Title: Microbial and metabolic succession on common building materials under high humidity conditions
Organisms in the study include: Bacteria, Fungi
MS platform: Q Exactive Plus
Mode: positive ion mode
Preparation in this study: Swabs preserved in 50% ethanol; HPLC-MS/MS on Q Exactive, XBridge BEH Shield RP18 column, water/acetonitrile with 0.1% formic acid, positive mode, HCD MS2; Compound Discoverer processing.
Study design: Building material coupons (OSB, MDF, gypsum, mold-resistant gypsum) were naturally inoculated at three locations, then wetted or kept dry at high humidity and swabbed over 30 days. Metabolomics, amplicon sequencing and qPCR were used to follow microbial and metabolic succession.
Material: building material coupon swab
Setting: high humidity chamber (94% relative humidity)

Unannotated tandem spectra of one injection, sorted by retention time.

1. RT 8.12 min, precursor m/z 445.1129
311.053 (999), 273.074 (712), 399.106 (528), 299.090 (470), 381.095 (435), 445.113 (293), 73.047 (275), 427.102 (254), 149.045 (109), 359.026 (102), 312.057 (98), 372.188 (78), 422.857 (72), 412.092 (70), 329.063 (69), 438.363 (65), 98.918 (64), 375.146 (63), 84.007 (49)

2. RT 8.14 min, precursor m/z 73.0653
73.065 (999), 54.123 (88), 65.765 (86), 57.531 (85), 55.055 (81), 66.715 (76), 64.796 (75)

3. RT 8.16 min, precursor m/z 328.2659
98.984 (999), 75.027 (306), 149.023 (277), 93.037 (117), 268.264 (89), 117.073 (37), 175.075 (34), 203.070 (34), 109.101 (31), 55.055 (29), 81.071 (28), 304.229 (27), 123.117 (27), 286.221 (26), 150.028 (25), 95.086 (25), 107.086 (22), 121.101 (22)

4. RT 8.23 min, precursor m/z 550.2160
239.094 (999), 221.084 (844), 225.042 (844), 299.062 (561), 149.045 (554), 167.056 (330), 227.023 (306), 73.047 (240), 281.052 (119), 222.084 (100), 229.001 (76), 70.066 (60), 238.905 (57), 195.167 (55), 459.268 (53), 75.100 (49), 91.058 (48)

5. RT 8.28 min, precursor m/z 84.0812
84.081 (999), 67.017 (113), 73.916 (101)

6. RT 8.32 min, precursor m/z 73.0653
73.065 (999), 56.050 (111), 65.736 (110), 57.542 (104), 53.518 (89)

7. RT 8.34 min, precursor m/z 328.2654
98.984 (999), 75.027 (955), 93.037 (313), 117.073 (203), 304.231 (185), 286.220 (128), 298.793 (40), 90.023 (35), 149.024 (31), 81.070 (28), 95.086 (28), 76.030 (26), 63.907 (25)

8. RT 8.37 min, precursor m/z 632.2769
130.065 (999), 185.071 (116), 196.043 (107), 181.049 (86), 132.081 (48), 200.106 (46), 191.071 (41), 202.122 (33), 131.069 (30), 159.092 (30), 307.225 (30), 110.073 (27), 132.011 (27), 160.075 (27), 174.091 (27), 194.783 (27), 148.826 (26), 422.238 (26), 331.181 (25), 107.086 (25), 489.496 (25), 362.028 (24), 224.075 (24), 455.741 (23), 285.785 (23), 507.026 (23), 95.049 (23), 109.065 (22), 213.126 (20)

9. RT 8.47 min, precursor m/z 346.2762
75.027 (999), 304.229 (634), 286.218 (417), 93.037 (311), 117.073 (226), 305.232 (97), 287.220 (46), 230.210 (43), 242.230 (34), 260.240 (32), 76.026 (31), 121.065 (27), 199.169 (25)

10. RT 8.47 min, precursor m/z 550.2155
221.084 (999), 239.095 (827), 225.043 (558), 149.044 (440), 299.062 (350), 167.055 (277), 281.051 (211), 73.047 (181), 227.023 (174), 113.937 (67), 91.058 (67), 148.812 (60), 222.086 (49)

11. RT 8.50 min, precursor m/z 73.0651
73.065 (999), 56.050 (141), 55.055 (140), 50.986 (102), 52.344 (96)

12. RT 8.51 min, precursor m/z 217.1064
155.070 (999), 173.080 (997), 217.105 (647), 69.070 (607), 111.044 (546), 111.117 (341), 83.050 (215), 101.060 (134), 89.060 (111), 129.070 (104), 199.097 (82), 119.086 (51), 97.065 (40), 55.055 (38), 95.086 (37), 129.055 (35), 135.117 (34), 83.086 (34), 85.065 (34), 107.086 (33), 181.122 (33), 157.965 (33), 73.066 (32), 81.070 (31), 174.084 (29), 87.044 (29), 67.055 (28), 72.920 (27), 93.070 (27), 156.074 (25), 121.101 (24), 91.054 (23), 147.116 (23), 163.111 (22), 96.962 (21)
